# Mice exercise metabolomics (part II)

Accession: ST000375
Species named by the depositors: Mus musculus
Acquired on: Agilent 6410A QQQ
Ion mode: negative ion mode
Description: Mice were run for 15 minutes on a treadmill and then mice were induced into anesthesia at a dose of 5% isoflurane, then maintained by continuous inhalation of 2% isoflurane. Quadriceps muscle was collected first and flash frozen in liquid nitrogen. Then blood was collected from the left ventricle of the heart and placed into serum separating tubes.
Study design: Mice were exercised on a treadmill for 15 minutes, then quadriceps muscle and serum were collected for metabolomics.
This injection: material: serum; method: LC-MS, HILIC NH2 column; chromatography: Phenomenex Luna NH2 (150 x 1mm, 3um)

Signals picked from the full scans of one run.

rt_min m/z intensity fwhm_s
9.36 966.001 6.8e3 253
9.38 980.017 6.5e4 67
9.38 955.972 3.1e4 255
9.38 247.042 1.8e4 253
9.38 996.011 5.1e3 253
9.38 119.035 4.4e3 5
9.45 274.058 2.6e3 4
9.46 330.927 3.0e3 5
9.58 248.973 7.0e3 140
9.61 172.958 4.2e3 6
9.61 285.102 2.6e3 73
9.65 255.234 6.9e3 177
9.68 175.044 1.3e4 152
9.71 249.038 7.0e3 175
9.73 207.070 7.9e3 176
9.75 283.265 3.3e3 252
9.76 157.124 2.9e3 174
10.00 274.053 2.7e3 110
10.01 137.038 2.4e3 10
10.11 248.045 2.9e3 84
10.45 128.037 4.0e3 12
10.78 286.913 4.6e3 86
11.20 59.015 2.9e3 115
11.26 141.018 9.2e3 102
11.95 248.973 5.4e3 37
11.98 197.809 4.7e3 172
12.00 274.053 2.6e3 139
12.05 160.843 2.4e3 103
12.10 154.948 2.6e3 176
12.11 966.000 1.0e4 144
12.11 172.959 5.6e3 177
12.31 232.925 9.6e3 173
12.36 967.001 3.5e3 174
12.38 980.016 8.8e4 51
12.38 955.972 3.5e4 50
12.38 978.978 1.5e4 3
12.38 208.935 1.3e4 176
12.38 805.985 1.2e4 4
12.38 119.036 6.2e3 5
12.38 996.011 5.4e3 41
12.38 1040.038 3.5e3 3
12.38 982.993 3.1e3 4
12.46 261.061 2.4e3 9
12.48 141.021 3.1e3 14
12.53 261.057 2.3e3 39
12.60 247.043 1.3e4 71
12.70 248.974 4.9e3 178
12.71 249.039 5.4e3 39
12.91 255.235 5.0e3 166
12.93 197.810 4.7e3 63
12.95 325.021 2.8e3 188
13.00 967.001 2.8e3 272
13.08 234.925 2.8e3 32
13.18 199.806 2.7e3 208
13.28 208.937 1.8e4 119
13.36 258.923 2.5e3 74
13.45 175.045 7.8e3 194
13.46 210.934 8.1e3 287
13.63 540.055 2.4e4 10
13.63 576.032 2.7e3 10
13.63 720.060 2.6e3 10
13.65 662.103 8.5e3 10
13.75 194.908 3.0e3 46
13.85 234.924 4.0e3 148
13.90 195.812 4.2e3 293
14.01 194.911 3.2e3 7
14.05 288.911 7.4e3 139
14.16 172.960 7.6e3 122
14.21 209.936 2.4e3 112
14.23 160.844 3.3e3 110
14.28 287.914 2.5e3 52
14.45 292.893 2.5e3 49
14.48 247.044 5.8e3 75
14.56 175.049 6.6e3 7
14.63 258.923 3.0e3 79
14.63 249.040 2.4e3 48
14.68 172.962 7.9e3 23
14.75 336.900 2.4e3 62
14.85 208.937 1.8e4 86
14.86 209.937 2.4e3 16
14.96 233.927 3.7e3 96
14.98 364.891 2.9e3 133
15.05 207.072 4.0e3 16
15.06 258.926 2.7e3 28
15.08 286.914 1.5e4 207
15.10 288.912 7.2e3 50
15.13 209.939 2.4e3 24
15.21 175.048 6.8e3 5
15.21 292.894 2.7e3 53
15.25 258.925 3.0e3 8
15.31 255.235 4.3e3 11
15.33 232.927 2.2e4 208
15.33 197.810 4.9e3 147
15.36 162.842 2.7e3 149
15.36 312.910 2.6e3 86
15.40 160.846 2.6e3 17
15.41 207.073 3.7e3 20
15.41 195.814 3.3e3 33
15.43 248.978 4.5e3 11
15.50 207.075 3.9e3 5
15.50 234.927 3.2e3 17
15.53 272.890 2.4e3 5
15.61 258.924 3.2e3 46
15.61 272.886 2.8e3 4
15.65 234.923 3.5e3 8
15.65 336.901 3.1e3 70
15.65 209.937 2.3e3 48
15.66 172.960 8.7e3 76
15.68 233.927 3.6e3 34
15.76 175.046 8.0e3 46
15.76 160.843 2.6e3 15
15.78 288.912 6.6e3 23
15.81 272.885 3.7e3 16
15.83 255.236 4.3e3 45
15.83 234.926 3.0e3 23
15.90 134.896 4.8e3 319
15.95 197.814 3.8e3 5
15.95 312.908 2.8e3 28
16.00 188.060 1.2e4 9
16.00 272.886 3.5e3 8
16.01 159.848 3.3e3 6
16.01 336.901 2.9e3 12
16.01 161.844 2.8e3 8
16.03 364.894 2.6e3 14
16.05 172.961 8.3e3 8
16.05 154.951 3.9e3 12
16.06 194.909 5.8e3 23
16.06 195.813 3.0e3 8
16.08 207.073 4.1e3 12
16.10 187.101 4.7e3 4
16.15 172.976 7.7e3 9
16.18 160.860 2.3e3 9
16.20 117.037 4.6e3 8
16.20 237.008 4.3e3 8
16.21 137.046 6.1e4 8
16.21 133.032 3.9e4 8
16.21 119.036 1.4e4 8
16.21 115.022 8.1e3 8
16.21 241.021 6.6e3 7
16.21 318.997 5.5e3 10
16.21 255.252 4.1e3 11
16.21 314.983 3.2e3 9
16.21 74.040 2.9e3 7
16.23 197.827 3.8e3 10
16.23 248.992 3.5e3 8
16.30 255.246 4.2e3 9
16.33 195.822 2.5e3 9
16.36 384.972 2.7e3 6
16.38 326.969 4.4e3 4
16.38 272.890 2.8e3 4
16.38 134.900 2.4e3 34
16.41 265.047 1.8e4 8
16.41 154.965 5.8e3 17
16.43 197.812 3.3e3 60
16.45 784.151 2.4e4 8
16.45 289.037 9.2e3 6
16.45 806.131 2.6e3 8
16.48 255.237 4.3e3 84
16.50 252.919 6.6e3 5
16.50 272.888 3.3e3 10
16.56 288.953 1.9e4 7
16.56 287.955 4.3e3 9
16.58 366.934 7.0e3 7
16.58 289.953 2.9e3 6
16.65 175.048 8.1e3 33
16.66 233.928 3.4e3 25
16.70 286.916 1.4e4 24
16.70 248.976 3.4e3 17
16.70 258.926 3.2e3 24
16.71 312.912 2.4e3 34
16.78 346.061 2.5e4 9
16.80 361.078 3.9e4 8
16.80 360.075 5.2e3 8
16.80 248.976 3.3e3 103
16.80 517.032 2.4e3 7
16.85 258.926 3.4e3 6
16.85 195.814 2.5e3 34
16.86 207.073 4.7e3 85
16.90 288.919 6.0e3 12
16.90 247.049 3.5e3 10
16.96 287.917 2.4e3 31
17.01 258.923 3.5e3 7
17.26 154.951 4.9e3 34
17.28 208.938 1.8e4 58
17.28 247.046 3.5e3 22
17.43 175.046 7.6e3 49
17.48 233.928 3.8e3 50
17.48 247.045 3.5e3 9
17.50 197.810 3.7e3 23
17.55 154.950 5.3e3 22
17.55 364.892 2.8e3 63
17.55 209.936 2.4e3 13
17.63 207.076 3.8e3 6
17.65 194.910 8.6e3 12
17.65 272.887 5.1e3 13
17.66 134.898 4.6e3 13
17.70 362.054 1.7e4 8
17.73 247.043 3.2e3 12
17.75 258.924 3.8e3 46
17.76 172.962 1.1e4 108
